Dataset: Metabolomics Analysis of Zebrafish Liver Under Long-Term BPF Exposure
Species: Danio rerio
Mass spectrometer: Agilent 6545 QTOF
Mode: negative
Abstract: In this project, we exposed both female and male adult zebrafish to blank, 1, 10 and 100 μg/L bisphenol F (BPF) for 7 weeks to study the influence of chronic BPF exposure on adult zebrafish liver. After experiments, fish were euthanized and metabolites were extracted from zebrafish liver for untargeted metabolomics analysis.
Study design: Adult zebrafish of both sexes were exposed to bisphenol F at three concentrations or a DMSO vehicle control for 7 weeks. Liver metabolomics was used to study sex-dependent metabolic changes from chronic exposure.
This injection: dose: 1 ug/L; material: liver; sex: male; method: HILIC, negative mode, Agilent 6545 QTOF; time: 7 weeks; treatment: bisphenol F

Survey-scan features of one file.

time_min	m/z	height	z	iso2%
0.24	119.0	1.1e4	-	-
0.41	119.0	1.1e4	-	-
0.49	119.0	1.1e4	-	-
0.61	136.0	3.8e2	-	-
0.68	104.0	1.3e3	-	-
0.69	83.0	6.3e2	-	-
0.71	157.1	5.2e2	-	-
0.76	336.9	9.3e2	-	-
0.76	101.1	4.0e2	-	-
0.76	343.1	3.7e2	-	-
0.77	171.0	6.7e2	-	-
0.77	208.9	6.4e2	-	-
0.79	169.1	7.3e2	-	-
0.81	250.0	7.6e2	-	-
0.81	89.0	5.5e2	-	-
0.82	173.0	2.5e3	1	-
0.82	258.9	4.5e2	-	-
0.89	509.3	6.3e4	1	4
0.91	865.5	9.7e4	1	13
0.91	489.3	2.0e3	1	-
0.91	421.2	1.1e3	-	-
0.91	507.3	8.6e2	-	-
0.91	441.2	5.3e2	-	-
0.91	495.3	4.5e2	-	-
0.92	325.2	1.1e4	1	5
0.92	339.2	6.6e3	1	-
0.92	265.1	5.8e3	1	-
0.92	473.3	4.6e3	1	-
0.92	590.4	9.4e2	-	-
0.92	337.2	7.2e2	-	-
0.92	773.5	5.6e2	-	-
0.92	143.1	5.4e2	-	-
0.92	321.2	5.4e2	-	-
0.92	535.3	5.1e2	-	-
0.92	465.3	4.4e2	-	-
0.92	353.2	3.5e2	-	-
0.94	311.2	1.2e4	1	4
0.94	321.2	4.2e3	1	-
0.94	297.2	4.1e3	1	-
0.94	719.5	1.1e3	1	-
0.94	315.1	9.9e2	-	-
0.94	434.2	6.1e2	-	-
0.94	279.2	6.0e2	-	-
0.94	591.4	6.0e2	-	-
0.94	793.6	6.0e2	-	-
0.94	388.2	5.1e2	-	-
0.94	390.3	4.8e2	-	-
0.94	777.6	3.8e2	-	-
0.94	481.3	3.4e2	-	-
0.96	283.3	5.7e4	1	-
0.96	605.4	4.7e3	1	-
0.96	362.2	3.7e3	1	-
0.96	229.1	1.3e3	-	-
0.96	337.3	8.0e2	-	-
0.96	860.5	7.7e2	1	-
0.96	499.3	6.1e2	-	-
0.96	310.3	4.7e2	-	-
0.96	862.6	3.8e2	-	-
0.96	524.3	3.4e2	-	-
0.97	327.2	8.2e4	1	6
0.97	885.6	4.1e4	1	8
0.97	281.3	2.8e4	1	-
0.97	834.5	2.6e4	1	17
0.97	883.5	1.8e4	1	-
0.97	301.2	1.0e4	1	-
0.97	806.5	8.2e3	1	20
0.97	303.2	5.6e3	1	19
0.97	857.5	3.8e3	1	16
0.97	881.5	3.5e3	1	-
0.97	253.2	1.6e3	-	-
0.97	454.2	1.5e3	1	-
0.97	907.5	1.3e3	1	-
0.97	911.6	1.3e3	-	-
0.97	909.6	1.2e3	1	-
0.97	832.5	1.2e3	1	-
0.97	855.5	7.8e2	-	-
0.97	307.3	6.6e2	-	-
0.97	331.3	6.5e2	-	-
0.97	349.3	6.4e2	-	-
0.97	810.5	5.6e2	-	-
0.97	271.2	5.5e2	-	-
0.97	820.5	5.1e2	-	-
0.97	848.6	4.9e2	-	-
0.97	332.2	4.3e2	-	-
0.97	879.5	4.1e2	-	-
0.99	255.2	1.1e5	1	1
0.99	249.0	4.5e4	-	-
0.99	279.2	2.2e4	1	-
0.99	654.3	1.9e3	1	-
0.99	277.2	1.2e3	-	-
0.99	309.2	1.0e3	-	-
0.99	241.2	7.7e2	-	-
0.99	299.3	5.5e2	-	-
0.99	297.2	5.3e2	-	-
0.99	267.2	4.9e2	-	-
0.99	555.3	4.8e2	-	-
1.01	429.4	2.0e4	1	4
1.01	227.2	2.0e3	-	-
1.01	312.3	9.5e2	-	-
1.01	378.2	8.5e2	-	-
1.01	269.1	7.9e2	-	-
1.02	293.2	1.4e5	1	1
1.02	697.3	8.0e3	1	7
1.02	309.2	1.7e3	-	-
1.02	236.1	1.4e3	-	-
1.02	536.5	1.0e3	1	-
1.02	221.2	9.4e2	-	-
1.02	285.2	8.1e2	-	-
1.02	535.5	7.6e2	-	-
1.02	681.3	6.1e2	-	-
1.02	513.3	5.5e2	-	-
1.02	445.4	5.4e2	-	-
1.04	515.3	2.8e4	1	5
1.04	762.5	1.6e4	1	-
1.04	790.5	1.1e4	1	16
1.04	764.5	5.4e3	1	-
1.04	788.5	3.3e3	1	-
1.04	766.5	2.1e3	1	-
1.04	746.5	2.0e3	1	28
1.04	736.5	1.6e3	1	-
1.04	114.9	1.6e3	-	-
1.04	786.5	1.5e3	1	-
1.04	199.2	1.0e3	-	-
1.04	816.6	9.9e2	1	-
1.04	205.2	7.8e2	-	-
1.04	772.5	6.0e2	-	-
1.04	776.5	5.0e2	-	-
1.04	774.5	4.4e2	-	-
1.06	938.6	5.1e3	1	29
1.06	960.6	1.5e3	1	22
1.06	738.5	8.9e2	1	-
1.06	239.1	7.4e2	-	-
1.06	932.6	4.9e2	1	-
1.06	346.1	4.5e2	-	-
1.07	866.6	1.6e5	1	12
1.07	892.6	1.5e4	1	-
1.07	850.6	9.0e3	1	-
1.07	894.6	7.7e3	1	14
1.07	890.6	6.3e3	1	-
1.07	852.6	5.4e3	1	15
1.07	912.5	2.9e3	1	14
1.07	846.6	1.9e3	1	-
1.07	864.5	1.8e3	1	-
1.07	880.6	1.7e3	1	-
1.07	914.6	1.2e3	1	-
1.07	878.6	1.1e3	1	-
1.07	920.6	9.1e2	1	-
1.07	888.5	6.8e2	1	-
1.07	183.0	6.0e2	-	-
1.07	874.6	4.8e2	-	-
1.07	934.6	4.3e2	-	-
1.07	101.1	3.9e2	-	-
1.07	834.6	3.9e2	-	-
1.09	820.6	2.1e4	1	7
1.09	840.5	1.5e4	1	-
1.09	818.6	1.0e4	1	-
1.09	844.6	2.2e3	1	-
1.09	804.6	1.5e3	1	26
1.09	824.5	1.3e3	1	-
1.09	848.6	1.2e3	1	-
1.09	876.6	1.1e3	1	-
1.09	826.6	7.8e2	1	-
1.09	802.6	7.6e2	1	-
1.09	75.0	7.4e2	-	-
1.09	828.6	4.6e2	-	-
1.09	248.1	4.4e2	-	-
1.11	157.1	1.3e4	1	-
1.11	171.1	3.7e3	1	-
1.11	165.0	6.8e2	-	-
1.11	794.6	6.4e2	-	-
1.12	143.1	9.0e2	-	-
1.12	545.3	3.6e2	-	-
1.14	260.1	3.8e2	-	-
1.14	364.2	3.7e2	-	-
1.14	336.2	3.5e2	-	-
1.17	531.3	2.8e5	1	4
1.17	113.0	5.1e3	-	-
1.17	143.1	2.4e3	-	-
1.17	529.3	1.6e3	1	-
1.17	69.0	9.0e2	-	-
1.17	125.9	5.8e2	-	-
1.17	873.7	3.7e2	-	-
1.19	498.3	3.1e3	1	-
1.19	481.2	5.8e2	-	-
1.19	222.1	5.4e2	-	-
1.19	735.5	3.6e2	-	-
1.21	763.6	5.3e3	1	10
1.21	185.0	1.3e3	-	-
1.21	220.1	8.7e2	-	-
1.22	129.1	1.2e3	-	-
1.22	381.2	4.7e2	-	-
1.24	650.4	1.4e3	-	-
1.24	178.1	7.8e2	-	-
1.26	584.4	9.2e3	1	-
1.26	480.3	7.2e3	1	-
1.26	628.3	6.3e3	1	-
1.26	524.3	2.9e3	-	-
1.26	599.3	2.0e3	-	-
1.26	237.1	1.4e3	1	-
1.26	619.3	1.1e3	-	-
1.26	610.4	9.4e2	-	-
1.26	129.1	7.8e2	-	-
1.26	460.3	7.7e2	-	-
1.26	352.3	6.0e2	-	-
1.27	556.3	1.2e5	1	2
1.27	582.3	9.0e3	1	-
1.27	540.3	6.8e3	1	-
1.27	452.3	4.8e3	-	-
1.27	580.3	3.5e3	-	-
1.27	409.2	2.7e3	-	-
1.27	547.3	2.5e3	-	-
1.27	570.3	1.2e3	-	-
1.27	120.1	4.7e2	-	-
1.29	91.0	1.4e4	1	-
1.29	514.3	1.3e4	1	-
1.29	242.0	5.0e3	-	-
1.29	103.0	4.7e3	-	-
1.29	115.1	2.6e3	-	-
1.31	234.1	3.9e3	-	-
1.32	89.0	9.7e2	-	-
1.32	147.0	4.8e2	-	-
1.34	84.0	1.9e3	-	-
1.34	169.1	1.3e3	-	-
1.34	171.0	8.2e2	-	-
1.34	215.1	6.6e2	-	-
1.34	105.9	5.5e2	-	-
1.34	184.1	5.5e2	-	-
1.34	229.1	4.2e2	-	-
1.34	173.0	3.8e2	-	-
1.35	705.3	2.3e3	1	-
1.35	140.1	4.8e2	-	-
1.37	343.1	5.5e2	-	-
1.37	214.0	5.3e2	-	-
1.37	210.9	3.4e2	-	-
1.39	173.0	3.6e3	1	10
1.39	208.9	8.1e2	-	-
1.39	232.9	5.2e2	-	-
1.44	154.9	6.4e2	-	-
1.44	560.9	6.0e2	-	-
1.45	485.1	4.6e2	-	-
1.45	499.2	4.3e2	-	-
1.47	339.9	1.5e3	-	-
1.57	75.0	4.5e2	-	-
1.60	143.1	5.6e2	-	-
1.60	87.0	4.4e2	-	-
1.64	336.9	5.0e2	-	-
1.64	150.0	4.7e2	-	-
1.65	136.0	7.9e2	-	-
1.67	337.9	4.0e3	1	-
1.67	265.1	3.7e2	-	-
1.69	866.5	1.9e3	1	25
1.70	325.2	1.4e3	1	-
1.70	258.9	8.9e2	-	-
1.70	101.0	8.6e2	-	-
1.70	203.9	4.1e2	-	-
1.70	840.5	3.5e2	-	-
1.72	250.0	1.4e3	-	-
1.72	213.1	8.2e2	-	-
1.72	820.6	7.8e2	1	-
1.72	293.2	6.8e2	-	-
1.72	790.5	5.3e2	1	-
1.72	256.1	5.0e2	-	-
1.72	892.6	3.8e2	-	-
1.74	166.1	9.0e3	1	-
1.74	311.2	1.8e3	1	-
1.74	239.1	5.4e2	-	-
1.74	762.5	4.4e2	-	-
1.74	208.1	3.7e2	-	-
1.74	742.4	3.6e2	-	-
1.75	531.3	1.3e4	1	-
1.75	114.9	4.9e3	-	-
1.75	113.0	1.8e3	-	-
1.75	297.2	8.8e2	-	-
1.75	199.0	6.8e2	-	-
1.75	238.1	5.8e2	-	-
1.75	885.5	4.8e2	-	-
1.77	198.0	5.1e2	-	-
1.77	834.5	4.3e2	-	-
1.77	139.0	3.5e2	-	-
1.79	242.0	5.1e3	1	-
1.79	763.6	6.8e2	-	-
1.79	168.1	4.6e2	-	-
1.79	381.2	3.6e2	-	-
1.80	249.0	1.0e5	-	-
1.80	116.9	3.0e3	1	-
1.80	183.0	1.3e3	-	-
1.80	498.3	4.6e2	-	-
1.80	205.9	4.3e2	-	-
1.82	237.1	3.3e3	1	-
1.82	582.3	1.6e3	-	-
1.82	97.0	7.3e2	-	-
1.82	241.1	4.0e2	-	-
1.84	556.3	5.6e4	1	-
1.84	547.3	1.1e4	-	-
1.84	480.3	7.6e3	-	-
1.84	452.3	5.4e3	-	-
1.84	540.3	4.2e3	-	-
1.84	584.4	2.3e3	-	-
1.84	129.0	1.7e3	-	-
1.85	514.3	6.6e4	1	4
1.85	599.3	4.3e3	-	-
1.85	101.1	3.1e3	-	-
1.85	524.3	2.5e3	-	-
1.85	115.1	7.5e2	-	-
1.85	85.0	3.7e2	-	-
1.87	91.0	1.2e4	1	3
1.87	121.0	1.7e3	-	-
1.87	157.1	6.2e2	-	-
1.89	578.3	3.7e2	-	-
1.92	134.0	2.3e3	-	-
1.92	96.0	7.3e2	-	-
1.92	89.0	5.3e2	-	-
1.94	556.4	4.1e2	-	-
1.95	123.9	3.5e2	-	-
2.00	499.2	4.4e2	-	-
2.02	408.0	1.8e3	1	-
2.03	234.1	1.1e4	1	4
2.05	145.0	1.1e4	1	-
2.05	127.0	1.3e3	-	-
2.05	105.0	4.1e2	-	-
2.05	228.1	3.8e2	-	-
2.07	498.3	2.0e3	1	-
2.07	672.3	5.8e2	-	-
2.08	87.0	7.3e2	-	-
2.12	272.9	4.4e2	-	-
2.15	111.0	1.4e3	-	-
2.18	83.0	2.2e3	-	-
2.20	85.0	7.1e2	-	-
2.20	85.0	4.9e2	-	-
2.22	210.0	4.8e2	-	-
2.23	111.0	1.4e3	-	-
2.23	143.1	6.1e2	-	-
2.27	185.0	6.2e2	-	-
2.27	343.1	3.6e2	-	-
2.28	103.0	1.3e3	-	-
2.28	221.1	4.7e2	-	-
2.28	100.0	4.0e2	-	-
2.28	232.9	3.9e2	-	-
2.28	210.9	3.7e2	-	-
2.30	73.0	3.7e2	-	-
2.30	485.1	3.6e2	-	-
2.32	208.9	5.6e2	-	-
2.35	258.9	5.4e2	-	-
2.35	143.1	5.0e2	-	-
2.37	173.0	2.7e3	-	-
2.37	154.9	5.4e2	-	-
2.38	336.9	8.1e2	-	-
2.38	157.1	5.9e2	-	-
2.38	256.2	3.8e2	-	-
2.40	77.0	8.4e2	-	-
2.42	101.1	4.2e2	-	-
2.47	143.1	4.5e2	-	-
2.48	129.0	3.8e2	-	-
2.48	195.0	3.4e2	-	-
2.52	115.1	6.8e2	-	-
2.53	143.1	4.8e2	-	-
2.55	272.9	4.8e2	-	-
2.60	273.1	4.3e2	-	-
2.60	147.0	3.5e2	-	-
2.61	236.0	1.3e3	-	-
2.65	87.0	5.8e2	-	-
2.68	220.1	9.7e2	-	-
2.71	75.0	5.9e2	-	-
2.71	143.1	4.9e2	-	-
2.73	101.0	3.8e2	-	-
2.75	89.0	1.2e3	-	-
2.78	117.0	2.1e3	-	-
2.80	221.0	3.2e3	-	-
2.80	157.1	5.7e2	-	-
2.80	448.0	3.6e2	-	-
2.81	134.0	3.6e3	-	-
2.81	149.0	5.9e2	-	-
2.81	266.1	5.9e2	-	-
2.83	263.0	1.3e3	-	-
2.83	395.0	6.2e2	-	-
2.86	340.0	5.2e2	-	-
2.90	166.0	9.9e3	1	4
2.91	143.1	5.3e2	-	-
2.91	71.0	3.9e2	-	-
2.95	91.0	1.9e3	-	-
2.98	256.2	3.9e2	-	-
3.05	157.1	5.5e2	-	-
3.06	196.0	8.0e2	-	-
3.08	210.0	2.3e3	-	-
3.11	196.0	7.7e2	-	-
3.15	103.0	4.7e2	-	-
3.18	111.0	1.0e3	-	-
3.18	157.1	5.7e2	-	-
3.23	89.0	5.5e3	-	-
3.23	143.1	5.4e2	-	-
3.24	219.1	5.1e2	-	-
3.28	123.9	3.7e2	-	-
3.29	218.1	3.9e3	-	-
3.29	392.1	8.9e2	-	-
3.29	101.0	4.0e2	-	-
3.33	297.2	4.1e2	-	-
3.34	143.1	4.7e2	-	-
3.38	145.0	2.1e3	-	-
3.38	208.9	4.3e2	-	-
3.38	281.0	4.2e2	-	-
